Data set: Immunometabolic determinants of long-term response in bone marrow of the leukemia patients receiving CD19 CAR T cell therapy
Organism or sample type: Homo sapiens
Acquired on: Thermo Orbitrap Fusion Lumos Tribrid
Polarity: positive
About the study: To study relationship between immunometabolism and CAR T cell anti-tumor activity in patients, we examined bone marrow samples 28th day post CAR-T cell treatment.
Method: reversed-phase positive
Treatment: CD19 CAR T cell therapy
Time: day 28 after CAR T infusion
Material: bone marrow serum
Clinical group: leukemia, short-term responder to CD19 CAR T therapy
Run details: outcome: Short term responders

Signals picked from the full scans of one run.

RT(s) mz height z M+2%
782 305.919 2.7e6 - -
782 515.746 2.5e6 - -
782 152.071 2.2e6 - -
782 111.016 2.1e6 - -
782 258.937 2.0e6 - -
782 482.712 5.7e6 2 -
782 517.742 3.1e6 - -
782 306.917 2.8e6 - -
782 120.025 2.2e6 - -
782 558.769 1.1e6 - -
783 407.748 2.3e6 - -
783 1010.421 2.2e6 - -
783 118.527 1.5e6 - -
784 408.248 4.1e6 2 -
784 123.040 3.6e6 - -
784 401.264 2.2e6 - -
784 886.497 1.5e6 - -
784 110.009 1.3e6 - -
784 495.215 2.5e6 2 -
784 507.719 2.2e6 - -
784 862.494 1.8e6 - -
785 403.059 2.4e6 - -
785 776.232 1.6e6 - -
785 337.167 1.5e6 - -
785 290.141 1.5e6 - -
785 311.661 1.3e6 - -
785 720.378 1.2e6 - -
785 151.035 2.8e6 - -
785 402.560 2.4e6 - -
785 400.765 2.2e6 - -
785 341.602 1.4e6 - -
785 409.075 1.4e6 - -
786 274.915 6.6e6 - -
786 702.187 5.9e6 1 -
786 701.188 5.1e6 - -
786 328.594 4.6e6 2 -
786 299.144 2.3e6 - -
786 707.376 1.7e6 - -
786 350.606 1.3e6 - -
786 289.641 1.2e6 - -
786 292.926 1.1e6 - -
786 657.417 1.1e6 - -
786 285.909 8.9e5 - -
786 175.955 8.3e5 - -
786 398.762 5.0e6 2 -
786 327.596 3.3e6 - -
786 479.333 2.6e6 - -
786 273.917 2.3e6 - -
786 339.123 2.1e6 - -
786 311.162 1.2e6 - -
786 396.219 1.2e6 - -
786 411.264 1.0e6 - -
786 422.763 9.4e5 - -
786 275.912 8.6e5 - -
787 328.096 3.5e6 - -
787 369.508 2.8e6 - -
787 277.133 2.5e6 2 -
787 318.610 2.1e6 - -
787 403.558 1.7e6 - -
787 706.876 1.2e6 - -
787 552.926 1.1e6 - -
787 403.149 1.1e6 - -
787 109.522 9.3e5 - -
787 598.265 6.4e6 - -
787 317.660 4.3e6 - -
787 543.773 3.9e6 1 -
787 318.160 3.6e6 - -
787 348.109 3.3e6 - -
787 318.659 2.8e6 - -
787 627.223 2.4e6 2 -
787 554.758 1.8e6 2 -
787 319.109 1.8e6 - -
787 764.522 1.7e6 - -
787 139.018 1.7e6 - -
787 423.770 1.7e6 2 -
787 719.377 1.4e6 - -
787 411.769 1.4e6 - -
787 617.738 1.4e6 2 -
787 319.608 1.4e6 - -
787 394.073 1.3e6 - -
787 403.816 1.3e6 - -
787 704.185 1.3e6 - -
787 102.535 1.3e6 - -
787 679.914 1.2e6 2 -
787 834.600 1.1e6 - -
787 162.026 8.9e5 - -
787 708.378 8.7e5 - -
788 288.161 6.7e6 2 -
788 339.622 5.0e6 2 -
788 184.073 3.9e6 - -
788 276.633 3.1e6 - -
788 240.100 2.7e6 - -
788 572.371 2.6e6 1 -
788 410.762 2.6e6 - -
788 280.171 2.0e6 2 -
788 667.414 1.9e6 - -
788 393.074 1.9e6 - -
788 581.295 1.8e6 - -
788 594.284 1.3e6 - -
788 537.807 1.3e6 2 -
788 308.149 1.3e6 - -
788 140.962 1.2e6 - -
788 683.216 1.1e6 - -
788 537.308 1.0e6 - -
788 111.039 9.2e5 - -
788 718.372 7.7e5 - -
789 655.915 6.2e6 2 -
789 807.573 5.9e6 - -
789 809.588 5.8e6 1 20
789 552.260 5.8e6 - -
789 314.030 4.3e6 - -
789 756.554 4.0e6 - -
789 655.414 3.7e6 - -
789 667.914 3.1e6 2 -
789 368.842 2.6e6 - -
789 315.028 2.5e6 - -
789 356.054 2.4e6 - -
789 316.025 2.0e6 - -
789 538.814 1.9e6 - -
789 646.428 1.8e6 2 -
789 553.592 1.2e6 - -
789 832.583 1.2e6 - -
789 527.962 8.0e5 - -
789 369.175 4.2e6 - -
789 800.925 3.6e6 2 -
789 732.553 3.2e6 - -
789 362.851 2.5e6 3 -
789 289.177 2.2e6 2 -
789 903.580 2.1e6 2 -
789 761.581 1.8e6 - -
789 297.166 1.7e6 - -
789 369.842 1.6e6 - -
789 675.544 1.5e6 - -
789 403.482 1.4e6 - -
789 288.641 1.3e6 - -
789 700.190 1.3e6 - -
789 1049.592 1.2e6 - -
789 730.538 1.1e6 - -
789 395.220 1.1e6 - -
789 286.138 9.0e5 - -
789 658.928 8.7e5 2 -
789 535.785 8.3e5 - -
789 104.107 8.3e5 - -
789 285.639 7.9e5 - -
790 580.292 5.4e6 - -
790 554.258 5.4e6 1 -
790 544.274 2.8e6 - -
790 543.273 1.7e6 - -
790 1253.901 1.6e6 1 -
790 459.249 1.5e6 - -
790 507.324 1.3e6 - -
790 729.591 1.0e6 - -
790 830.569 8.9e5 - -
790 521.344 7.9e5 - -
790 223.989 5.6e6 - -
790 703.575 4.9e6 1 -
790 178.290 4.1e6 - -
790 295.648 2.9e6 - -
790 762.979 2.5e6 2 -
790 800.425 2.0e6 - -
790 355.056 1.8e6 - -
790 112.967 1.6e6 - -
790 744.554 1.5e6 - -
790 804.551 1.3e6 - -
790 915.582 1.1e6 2 -
790 1151.748 1.0e6 - -
790 699.396 9.9e5 3 -
790 799.925 9.0e5 - -
790 551.261 9.0e5 - -
791 786.597 3.8e6 - -
791 771.966 3.5e6 - -
791 1048.590 2.1e6 - -
791 534.295 1.8e6 1 -
791 522.800 1.6e6 2 -
791 507.826 1.6e6 - -
791 903.080 1.4e6 - -
791 181.988 1.0e6 - -
791 1019.631 1.0e6 - -
791 627.917 9.4e5 - -
791 780.553 4.7e6 - -
791 1013.654 3.3e6 1 -
791 1020.131 3.1e6 2 -
791 757.557 2.5e6 - -
791 546.355 1.8e6 - -
791 733.557 1.6e6 - -
791 766.574 1.3e6 - -
791 572.262 9.5e5 - -
791 1277.897 8.6e5 - -
792 354.112 1.0e6 - -
792 165.983 4.9e6 - -
792 111.522 4.9e6 - -
792 178.287 4.4e6 - -
792 591.263 3.8e6 1 -
792 701.560 2.4e6 - -
792 182.962 1.1e6 - -
793 119.014 3.1e6 - -
793 195.993 2.9e6 - -
793 520.340 2.1e6 - -
794 178.991 1.2e6 - -
794 108.023 9.1e5 - -
